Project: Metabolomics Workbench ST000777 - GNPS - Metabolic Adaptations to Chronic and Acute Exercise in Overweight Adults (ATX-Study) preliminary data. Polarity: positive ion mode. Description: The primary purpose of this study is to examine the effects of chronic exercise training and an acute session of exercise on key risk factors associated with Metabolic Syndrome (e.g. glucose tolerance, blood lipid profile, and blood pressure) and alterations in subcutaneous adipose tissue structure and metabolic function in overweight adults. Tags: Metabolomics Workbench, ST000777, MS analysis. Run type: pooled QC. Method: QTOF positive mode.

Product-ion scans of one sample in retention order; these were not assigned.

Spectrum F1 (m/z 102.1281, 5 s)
#m/e,RelativeIntensity
102.1252,1000
60.0805,172
60.0445,342

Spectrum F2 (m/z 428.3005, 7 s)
#m/e,RelativeIntensity
428.3016,1000
411.2788,24
307.9097,62
299.1449,41
271.1530,438
247.8974,56
233.1812,36
121.0586,13
102.1331,106
100.1103,197
88.1135,157

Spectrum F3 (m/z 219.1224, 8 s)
#m/e,RelativeIntensity
159.0314,461
158.9971,230
98.9974,16
98.9760,1000
71.9510,47
54.9879,84

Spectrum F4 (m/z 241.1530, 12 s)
#m/e,RelativeIntensity
241.1492,110
224.1109,24
196.1183,23
180.9693,1000
139.9942,26
128.0874,18
98.9703,33

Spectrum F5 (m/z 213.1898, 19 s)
#m/e,RelativeIntensity
196.1169,76
171.9831,52
171.1117,26
171.1003,122
134.9808,34
130.0798,22
127.0797,94
112.0345,31
89.1142,19
88.1093,1000
88.0754,37
85.0328,27
74.9285,34

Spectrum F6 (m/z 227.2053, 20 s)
#m/e,RelativeIntensity
227.2039,110
210.0819,17
192.0697,32
185.1280,48
185.0924,56
185.0185,48
184.9893,36
184.9756,75
181.1474,24
181.1243,12
181.0458,16
152.0611,22
149.0627,28
145.1015,14
143.1529,14
143.0845,21
143.0508,21
142.9318,1000
142.0860,28
126.0952,26
124.9224,394
121.0609,26
108.9254,97
108.0782,12
106.9192,12
102.1280,135
95.0850,17
88.1136,19
84.0491,35
67.0550,14

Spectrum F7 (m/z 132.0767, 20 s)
#m/e,RelativeIntensity
114.0641,175
114.0528,131
90.0526,1000
86.0939,704
72.0506,69
58.0694,62

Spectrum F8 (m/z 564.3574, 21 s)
#m/e,RelativeIntensity
564.3570,1000
547.3340,478
482.1203,78
466.7570,38
465.9652,77
465.9462,115
399.9288,177
316.9154,95
300.9541,62
284.9666,30
268.9970,131
268.8319,58
218.9436,197
202.9688,101
186.9992,73
177.1069,71
136.9394,291
112.8945,57
89.0613,59

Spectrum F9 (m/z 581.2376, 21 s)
#m/e,RelativeIntensity
581.2397,1000
499.2371,188
499.0621,376
499.0032,235
498.8714,974
498.7043,188
482.9236,370
482.8799,185
480.9300,646
424.9452,217
417.0289,172
416.8601,709
401.0388,126
335.0552,116
319.0179,330
318.9291,225
318.9178,489
317.9414,113
316.9246,423
302.9443,421
300.9471,402
284.9654,178
276.9055,990
268.9936,483
260.9280,570
252.8513,301
237.0312,292
236.9111,130
220.9409,422
218.9418,425
202.9684,180
138.9348,386
136.9389,617
120.9693,174
112.8960,504
96.9229,114

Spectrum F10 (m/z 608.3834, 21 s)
#m/e,RelativeIntensity
608.3908,1000
526.2490,231
526.2284,326
525.8977,461
510.7791,101
510.2734,50
510.2577,303
443.9154,283
428.7769,185
368.9079,43
316.9330,119
294.8730,115
292.8782,172
292.8701,115
278.8950,37
268.8446,37
136.9406,157
114.8933,72
114.8857,72
112.9004,24

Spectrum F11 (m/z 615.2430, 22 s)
#m/e,RelativeIntensity
615.2462,1000
597.2247,597
584.9991,161
555.0568,262
532.9977,154
532.9700,205
532.8125,487
516.9814,152
516.8639,253
516.8293,833
464.9429,192
458.8911,357
450.9754,981
450.9594,142
450.9153,142
434.8418,394
418.9000,455
416.8866,181
334.9002,325
318.9137,575
316.9091,153
294.8667,591
292.8782,209
286.9710,462
286.9574,188
284.9729,281
276.9084,148
270.8347,219
236.9196,205
220.9429,363
218.9477,164
204.9677,552
138.9396,209
136.9407,492
114.8940,184
112.8951,442

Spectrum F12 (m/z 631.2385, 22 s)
#m/e,RelativeIntensity
631.2408,869
571.0472,343
548.9949,265
548.9569,738
548.7857,192
533.0058,427
532.8119,822
513.2291,209
502.9970,184
470.9209,178
467.0635,177
467.0068,266
466.9615,567
466.9427,222
466.7835,177
464.9429,553
450.8131,728
448.9804,304
434.8312,572
315.0976,255
302.9479,1000
300.9504,285
299.1434,195
294.8661,917
292.8707,487
286.9730,191
284.9696,688
270.8260,203
269.0003,370
268.8319,252
236.9161,253
220.9481,381
202.9647,366
136.9400,412
114.8935,283
112.8958,294

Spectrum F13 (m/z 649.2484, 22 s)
#m/e,RelativeIntensity
550.9900,605
550.7883,945
548.7874,81
546.7855,80
531.2154,238
485.1016,227
469.0029,670
453.2086,476
452.9677,73
452.8175,73
414.9005,280
387.0933,135
371.1152,199
371.0690,397
371.0255,331
371.0173,199
355.0775,259
334.8912,314
332.8994,251
316.9150,275
310.9971,242
308.8459,181
301.1169,60
296.8789,118
294.8713,974
292.8774,1000
289.0482,760
244.9716,108
234.9162,53
212.8620,50
207.0164,247
202.9657,294
136.9417,141
112.9002,180

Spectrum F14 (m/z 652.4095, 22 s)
#m/e,RelativeIntensity
634.2105,57
570.8442,81
570.8267,157
554.8580,875
488.8235,75
472.8807,172
472.8521,461
472.0119,98
456.8789,507
398.9312,339
390.8554,134
374.8871,175
332.8971,217
318.9098,40
316.9290,157
316.9130,161
308.8539,60
300.9590,147
294.8663,97
292.8750,1000
276.9048,104
276.8900,19
234.9233,52
234.9144,87
218.9483,147
218.9394,34
210.8877,49
210.8746,49
193.9983,16
136.9398,90
112.8973,142
112.8911,84

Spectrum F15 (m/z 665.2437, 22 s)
#m/e,RelativeIntensity
665.2520,1000
647.2543,123
591.0777,177
587.2134,176
582.9373,117
582.9135,234
580.9013,117
578.8994,408
567.0864,289
567.0444,289
566.7654,577
485.0707,320
443.1446,153
402.9377,146
387.0900,371
386.9933,238
371.1057,233
332.8983,442
320.9357,130
318.9249,130
318.9165,195
316.9254,216
310.8553,171
308.8478,170
305.0583,275
305.0040,127
302.9418,253
294.8707,250
292.8768,124
292.8667,207
234.9133,371
220.9405,144
218.9456,179
212.9640,141
136.9397,508

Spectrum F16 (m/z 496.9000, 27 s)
#m/e,RelativeIntensity
496.8929,84
414.2131,1000
136.9358,29

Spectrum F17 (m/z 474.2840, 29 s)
#m/e,RelativeIntensity
474.2876,1000
414.2310,28
414.2051,49
398.2315,7
388.9117,14
387.1892,41
267.1201,11
88.1136,366
88.0725,10

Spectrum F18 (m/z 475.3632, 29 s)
#m/e,RelativeIntensity
475.3640,1000
458.2066,7
415.2130,10
376.2591,651
302.1920,8
293.1876,13
275.1806,7
100.1132,47
89.1163,27
88.1132,80
88.0746,9
83.0830,7

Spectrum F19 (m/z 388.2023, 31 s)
#m/e,RelativeIntensity
371.2390,71
370.1716,94
328.0961,67
281.1049,82
267.1180,40
263.0780,40
127.0414,69
122.0703,68
121.0643,166
106.0737,638
105.0709,1000
103.0568,87
93.0701,101
91.0502,47
79.0540,44
69.0437,82
61.0335,19
58.0421,19

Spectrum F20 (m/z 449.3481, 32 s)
#m/e,RelativeIntensity
449.3483,1000
376.2904,27
376.2685,102
74.0977,67

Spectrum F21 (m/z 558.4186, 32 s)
#m/e,RelativeIntensity
558.4159,1000
541.3841,207
541.2509,241
498.2010,66
323.1678,27
233.1741,68
183.1883,130
182.1864,60
117.0953,64
115.0803,32

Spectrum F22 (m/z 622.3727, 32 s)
#m/e,RelativeIntensity
622.3787,1000
409.1641,22
387.1789,175
337.0999,61
219.1734,711

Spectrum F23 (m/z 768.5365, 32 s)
#m/e,RelativeIntensity
768.5417,147
751.5131,96
393.2871,505
376.2611,1000

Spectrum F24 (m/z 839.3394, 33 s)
#m/e,RelativeIntensity
839.3433,233
464.3698,298
463.3660,375
453.1682,1000
425.1377,293

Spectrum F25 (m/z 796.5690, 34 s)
#m/e,RelativeIntensity
796.5757,190
453.1673,11
421.3163,1000
421.2361,57
414.2306,18
414.2177,63
410.1658,572
409.1612,602
398.2402,34
382.2676,39
376.2610,316

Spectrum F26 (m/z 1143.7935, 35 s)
#m/e,RelativeIntensity
1143.7886,188
768.5374,823
751.5110,304
393.2865,1000
376.2602,695

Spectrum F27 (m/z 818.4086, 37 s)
#m/e,RelativeIntensity
818.4131,582
801.4170,87
432.2403,729
415.2129,1000
404.2055,155
387.1872,137
387.1789,61
387.1476,20
281.1397,155
281.1116,34
135.0756,72
119.0899,22
119.0828,98
105.0797,42

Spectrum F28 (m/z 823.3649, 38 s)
#m/e,RelativeIntensity
823.3713,370
437.1945,1000
409.1640,238
409.1250,17

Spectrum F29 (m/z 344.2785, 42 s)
#m/e,RelativeIntensity
344.2782,756
327.2440,38
327.2070,29
327.0790,1000
327.0103,733
326.0380,29
309.2380,37
286.1451,124
285.2032,58
263.2373,69
251.0536,17
250.9991,309
233.0363,85
229.1039,24
228.0965,56
215.0249,130
174.9919,276
153.0711,46
152.0687,20
98.9866,367
89.0584,15
85.0293,52
59.0630,71

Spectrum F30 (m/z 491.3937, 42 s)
#m/e,RelativeIntensity
455.3488,490
447.3383,364
392.2630,739
374.2337,1000
371.1320,332
308.2016,807
102.1295,290
60.0806,89
